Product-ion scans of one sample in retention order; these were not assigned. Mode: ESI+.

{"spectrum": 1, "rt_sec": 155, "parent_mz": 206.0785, "masses": [206.0786,123.0679,95.0719,94.0662], "heights": [100.0,47.5,15.0,8.9]}

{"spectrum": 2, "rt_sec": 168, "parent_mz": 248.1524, "masses": [225.0917,155.1175,210.0662,131.0518,112.1128,113.0697,84.0824,104.0638,91.0527,227.0969,226.0922,179.0871,156.1232,182.0709,197.0981,107.0493,135.0456,181.0632], "heights": [100.0,50.8,20.9,11.2,10.6,10.4,8.7,8.3,7.8,7.5,7.2,6.0,5.9,5.6,5.2,4.7,4.7,4.5]}

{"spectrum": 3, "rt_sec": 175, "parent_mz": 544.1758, "masses": [403.0949,138.0917,404.0976,390.0662,407.0903,385.0874,124.0772,372.0528,340.0804,405.0945,391.0680,408.0914,344.0588,308.0897,139.0931,409.0837,168.0657,386.0652], "heights": [100.0,53.2,24.9,22.6,21.0,9.6,9.4,7.5,6.9,6.2,6.1,6.1,5.4,4.9,4.3,3.7,3.6,3.1]}

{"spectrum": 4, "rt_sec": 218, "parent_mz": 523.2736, "masses": [523.2762,520.7653,520.2659,521.2705,393.2105,261.1318,349.1824,133.0843], "heights": [100.0,44.0,42.5,14.5,10.1,7.1,6.5,5.4]}

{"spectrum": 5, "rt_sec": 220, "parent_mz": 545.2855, "masses": [545.2852,542.2790,542.7794,543.2777,89.0601,520.7677,305.1560,349.1829,520.2644,481.2579,393.2060,261.1299,277.1007,243.1267,215.1359,120.0793,133.0871,177.1122], "heights": [100.0,40.6,30.4,19.0,5.3,4.9,3.5,3.5,3.5,3.4,3.3,3.1,2.9,2.8,2.6,2.5,2.4,2.3]}

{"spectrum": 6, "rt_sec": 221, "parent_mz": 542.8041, "masses": [520.2618,437.2322,305.1574,349.1824], "heights": [100.0,48.5,47.1,41.7]}

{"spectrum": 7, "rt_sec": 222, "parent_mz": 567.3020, "masses": [567.2984,564.2899,564.7917,565.2899,89.0596,565.7921,133.0872,542.7747,349.1843,542.2874,393.2070,543.2841,247.0628,217.1068,477.2397,261.1315], "heights": [100.0,27.5,17.8,10.9,3.0,2.7,2.6,2.5,2.4,2.4,2.3,1.9,1.6,1.5,1.3,1.3]}

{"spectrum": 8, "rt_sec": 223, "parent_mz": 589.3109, "masses": [589.3102,586.3038,586.8033,587.3029,305.1587,194.0260,558.0154], "heights": [100.0,32.8,18.5,8.8,6.5,5.1,4.2]}

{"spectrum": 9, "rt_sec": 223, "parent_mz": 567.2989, "masses": [567.2977,564.2926,564.7915,565.2914,133.0849,89.0595,393.2097,155.0722,180.0965,277.0964,233.0737,481.2686], "heights": [100.0,33.5,14.4,13.6,6.8,4.5,3.2,2.5,2.3,2.3,2.2,2.1]}

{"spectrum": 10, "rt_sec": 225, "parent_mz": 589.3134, "masses": [589.3116,586.3019,586.8041,587.3041,587.8010,89.0595,133.0845,437.2388,393.2101,349.1820,558.0153,564.7930,481.2650,305.1571,564.2927,261.1314,251.0826,565.2812], "heights": [100.0,35.1,20.0,10.1,3.0,2.9,2.8,2.5,2.4,2.3,2.2,2.0,1.9,1.9,1.4,1.3,1.3,1.2]}

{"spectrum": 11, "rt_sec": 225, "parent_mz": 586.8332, "masses": [393.2132,437.2341,133.0834,305.1540,564.2900,558.0160,261.1296,89.0582,349.1862,481.2604,217.1077,277.1002,180.1007,365.1475,177.1110,463.2505,565.2839,287.1488], "heights": [100.0,84.5,81.6,70.0,59.2,52.7,51.2,50.3,47.6,41.4,40.5,33.9,31.9,29.2,28.0,27.7,26.8,25.9]}

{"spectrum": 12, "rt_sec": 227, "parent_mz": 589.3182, "masses": [589.3137,586.3051,133.0850,586.8099,89.0606,587.3084,177.1123,587.8086,243.1239,558.0045,375.1988,157.0893,180.1026,155.0724], "heights": [100.0,30.1,22.0,15.5,15.1,6.6,4.8,4.4,4.0,3.8,3.7,3.5,3.4,3.3]}

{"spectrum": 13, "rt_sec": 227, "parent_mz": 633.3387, "masses": [633.3414,630.3298,630.8327,631.3320,133.0872,89.0595,631.8337,305.1574,437.2319,343.1587,180.1015,525.2957,608.3196], "heights": [100.0,29.1,13.8,8.6,6.4,5.7,5.5,5.3,5.1,4.9,4.4,3.3,3.3]}

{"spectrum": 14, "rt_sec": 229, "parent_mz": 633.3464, "masses": [633.3386,630.3265,630.8290,631.3282,89.0590,133.0846,343.1633,177.1122,305.1580,437.2397,393.2148,180.1010,287.1480,349.1830,167.0847,261.1294,631.8414], "heights": [100.0,28.2,15.3,8.4,3.7,3.3,2.9,2.0,1.9,1.6,1.5,1.3,1.3,1.2,1.2,1.1,1.0]}

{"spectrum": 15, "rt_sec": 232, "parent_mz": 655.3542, "masses": [655.3517,652.3406,652.8456,653.3450,133.0851,653.8481,393.2073,89.0615,177.1134,437.2386,481.2612,305.1552,113.0595,630.8257,243.1172,349.1901,331.1728,350.1878], "heights": [100.0,23.7,17.7,9.6,5.1,2.9,2.9,2.6,2.0,1.7,1.7,1.5,1.4,1.4,1.3,1.3,1.1,1.1]}

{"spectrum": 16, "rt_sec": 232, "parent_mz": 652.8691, "masses": [133.0851,393.2124,481.2631,217.1033,349.1859,437.2359,261.1292,305.1577,89.0586,525.2902,306.1618,507.2843,331.1725], "heights": [100.0,62.2,62.2,60.7,59.2,59.2,52.8,52.1,46.5,33.4,32.6,30.7,30.0]}

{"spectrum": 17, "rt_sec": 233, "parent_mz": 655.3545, "masses": [655.3517,652.3441,652.8445,133.0864,653.3490,89.0597,437.2339,305.1561,525.2892,481.2615,155.0682,653.8478,177.1108,569.3161,341.1470,111.0435,199.0915,393.2151], "heights": [100.0,20.5,15.3,9.1,9.1,8.7,4.3,3.4,3.2,2.6,2.4,2.4,2.3,2.1,2.1,2.0,1.9,1.9]}

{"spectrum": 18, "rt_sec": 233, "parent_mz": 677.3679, "masses": [677.3658,674.3573,674.8578,675.3588,437.2358,133.0863,111.0460,675.8655,393.2101,349.1864,177.1105,430.2000,155.0680,180.1044,305.1578,261.1319,652.3446,525.2972], "heights": [100.0,28.5,13.9,5.9,3.0,2.7,2.3,2.3,2.2,2.1,2.0,1.9,1.9,1.9,1.8,1.7,1.7,1.6]}

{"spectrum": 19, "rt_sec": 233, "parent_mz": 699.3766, "masses": [699.3783,696.3657,696.8720,697.3728,127.0409], "heights": [100.0,19.8,17.4,16.6,2.9]}

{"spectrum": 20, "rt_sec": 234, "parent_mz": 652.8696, "masses": [89.0602,177.1123,133.0870,131.0699,437.2401,481.2626,180.1067,305.1582], "heights": [100.0,96.5,62.9,49.7,38.2,34.4,30.9,30.2]}

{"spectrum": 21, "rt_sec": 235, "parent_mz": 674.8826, "masses": [133.0861,177.1140,349.1843,437.2301,87.0439,305.1580,89.0598,481.2612,393.2138,622.0186,261.1243,217.1032], "heights": [100.0,60.1,49.2,48.8,44.6,40.6,40.3,37.9,28.7,28.1,25.7,25.1]}

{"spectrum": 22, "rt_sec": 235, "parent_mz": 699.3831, "masses": [699.3784,696.3699,696.8666,133.0869,697.3781,697.8788,113.0602,180.1018,89.0605,481.2751,375.1994], "heights": [100.0,33.3,15.8,7.3,6.5,4.4,3.0,2.7,2.5,2.3,1.9]}

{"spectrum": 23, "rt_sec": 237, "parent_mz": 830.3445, "masses": [180.1021,303.1707,304.1737,403.0959,528.1799,181.1047,529.1822,124.0763,391.0970,404.0989], "heights": [100.0,88.0,19.3,17.0,13.6,13.5,5.6,4.7,3.4,3.3]}

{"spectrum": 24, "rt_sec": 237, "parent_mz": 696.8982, "masses": [133.0863,89.0581,180.1023,481.2538,393.2127,287.1495,305.1566], "heights": [100.0,32.2,23.3,18.6,18.4,18.0,16.7]}

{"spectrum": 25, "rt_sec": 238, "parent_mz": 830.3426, "masses": [180.1018,303.1700,304.1740,528.1793,403.0965,181.1044,124.0759,529.1821,404.1017,391.0964,305.1793], "heights": [100.0,83.9,18.4,16.2,16.1,11.2,6.5,4.3,4.0,3.0,2.6]}

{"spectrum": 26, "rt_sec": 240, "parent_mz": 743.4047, "masses": [743.4031,740.9011,740.3955,741.3906,133.0840,303.1693,180.1001,525.2831,177.1125,393.2127,622.0261,305.1599], "heights": [100.0,14.6,13.7,8.9,8.6,6.2,6.1,4.4,4.3,3.6,3.4,3.2]}

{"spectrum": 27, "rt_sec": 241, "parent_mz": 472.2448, "masses": [180.1025,303.1710,347.1605,181.1063,124.0747,348.1650,168.0637,301.1543,346.1361], "heights": [100.0,24.6,20.3,12.7,12.6,6.9,5.3,4.2,3.7]}

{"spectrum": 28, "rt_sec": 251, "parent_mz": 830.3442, "masses": [180.1019,303.1702,304.1737,403.0962,528.1798,181.1053,124.0755,529.1832,404.0981,391.0942,530.1923], "heights": [100.0,79.7,16.3,15.9,15.1,11.8,6.0,4.3,4.0,3.3,3.2]}

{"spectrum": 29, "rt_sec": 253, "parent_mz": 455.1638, "masses": [180.1022,181.1065,124.0747,443.0593,255.0685,447.0567,219.0464,120.0812,138.0847,365.1307,363.2610,448.0620,441.0405], "heights": [100.0,16.3,12.7,10.5,9.3,7.3,6.3,5.9,4.8,4.7,4.6,4.6,4.3]}

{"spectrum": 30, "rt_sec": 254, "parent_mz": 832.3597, "masses": [180.1021,303.1701,181.1049,304.1728,403.0962,530.1939,528.1792,305.1815,124.0762,529.1870,531.1987,391.0999,138.0932], "heights": [100.0,54.2,12.1,11.7,10.7,10.0,8.4,4.1,3.3,2.8,2.5,2.3,2.2]}

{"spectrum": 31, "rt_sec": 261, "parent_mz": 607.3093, "masses": [180.1021,303.1705,181.1026,301.1582,304.1739,255.1486], "heights": [100.0,54.5,16.2,10.3,9.3,5.0]}

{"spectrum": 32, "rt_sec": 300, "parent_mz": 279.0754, "masses": [165.0693,241.1009,242.1083,199.0306,166.0726,240.0916,277.0693,239.0861,226.0796], "heights": [100.0,39.2,25.8,19.9,16.5,9.3,5.9,5.3,4.9]}

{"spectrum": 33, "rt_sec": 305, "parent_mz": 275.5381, "masses": [165.0690,241.1015,242.1079,253.0234,199.0304,244.0204,195.0204,240.0963,265.0580,217.0763,267.0718,204.0253,154.9542,216.0648,266.0619,189.0206,166.0713,118.9361], "heights": [100.0,53.0,44.8,37.2,27.1,26.3,20.9,17.2,12.2,12.1,11.9,11.0,10.3,9.3,9.3,8.7,8.6,8.5]}

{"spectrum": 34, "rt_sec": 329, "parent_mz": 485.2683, "masses": [162.1123,426.1967,163.1153,324.1638,103.0397,463.2153,427.1986,342.1743], "heights": [100.0,17.3,10.4,6.5,4.8,3.2,3.1,2.3]}

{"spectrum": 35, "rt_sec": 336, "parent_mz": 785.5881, "masses": [357.2789,373.2738,355.2632,358.2833,391.2828,374.2750,309.2590,339.2684,392.2888,356.2634,337.2527,310.2601,375.2915,247.1656,359.2845,135.1169,321.2632,327.2684], "heights": [100.0,50.7,48.3,28.7,23.6,21.9,16.9,15.1,9.5,9.3,9.1,7.6,7.5,4.7,4.7,4.4,3.4,3.3]}

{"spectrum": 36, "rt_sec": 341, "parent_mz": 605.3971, "masses": [409.2509,426.2537,426.7550,445.2262,418.2563,400.2453,409.7516,401.2520,410.2517,355.2624,417.2501,427.2540,418.7564,400.7496,419.2587,463.2375,417.7538,325.2505], "heights": [100.0,96.0,64.6,49.0,46.6,42.5,39.0,36.5,31.4,24.5,22.6,22.5,21.5,20.2,19.4,17.7,16.7,16.2]}

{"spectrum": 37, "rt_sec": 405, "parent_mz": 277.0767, "masses": [165.0691,241.1018,242.1073,166.0733,199.0288,240.0914,277.0760,239.0865], "heights": [100.0,50.0,32.5,19.8,13.8,9.1,7.5,5.3]}

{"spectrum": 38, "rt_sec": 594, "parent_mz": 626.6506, "masses": [623.0308,624.0334,541.0124,190.9011,625.0405,478.9937,542.0075,622.0308,477.9913,475.9917,540.0134,479.9940,456.9842,559.0184,415.9751,393.9738,416.9702,292.9158], "heights": [100.0,66.3,14.1,9.4,8.1,6.9,6.3,5.7,4.2,4.0,3.9,3.8,3.7,3.6,3.2,3.1,2.9,2.9]}

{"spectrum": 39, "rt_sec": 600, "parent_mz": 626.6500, "masses": [623.0311,624.0326,541.0084,625.0344,542.0094,478.9959,190.8996,560.0258,559.0210,476.9964,540.0079,622.0232,477.9902,475.9988,558.0106,393.9712,415.9692,247.9331], "heights": [100.0,79.5,16.3,11.3,10.9,10.2,6.1,4.8,4.7,4.5,3.8,3.7,3.7,3.4,3.3,3.2,3.0,3.0]}

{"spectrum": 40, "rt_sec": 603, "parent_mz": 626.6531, "masses": [623.0331,624.0353,541.0126,625.0355,190.9027,542.0124,540.0054,559.0167,622.0255,477.9936,476.9902,478.9948,394.9745,415.9741,560.0205,395.9762,285.9486,352.9531], "heights": [100.0,63.6,10.0,9.4,6.7,6.0,5.2,4.9,4.1,4.0,3.9,3.6,3.4,3.4,3.2,3.1,2.8,2.4]}

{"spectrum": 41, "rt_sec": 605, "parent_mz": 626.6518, "masses": [623.0311,624.0348,541.0049,625.0356,540.0045,559.0233,542.0135,393.9738,456.9881,190.9037,478.9894,622.0276,476.9952,394.9721,479.9895,477.9899,560.0170,289.9392], "heights": [100.0,90.1,14.7,9.1,7.9,7.0,6.7,5.7,5.3,4.9,4.9,4.7,3.8,3.6,3.3,3.1,3.0,3.0]}

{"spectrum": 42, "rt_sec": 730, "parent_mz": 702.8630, "masses": [226.9524,158.9637,362.9244,90.9764,430.9161,294.9402,227.9558,687.1863,159.9648,687.3884,294.8628], "heights": [100.0,29.2,15.8,8.2,8.1,5.9,5.6,2.9,2.6,2.3,2.0]}

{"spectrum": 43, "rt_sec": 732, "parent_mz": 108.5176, "masses": [97.0097,57.9364,101.9492,106.0142,88.0050,102.9585], "heights": [100.0,87.5,42.3,37.6,36.7,20.6]}

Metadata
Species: Homo sapiens
Instrument: impact
Material: feces
Clinical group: Crohn's disease
Treatment: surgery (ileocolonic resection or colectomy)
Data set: SEED Grants - IBD Fecal
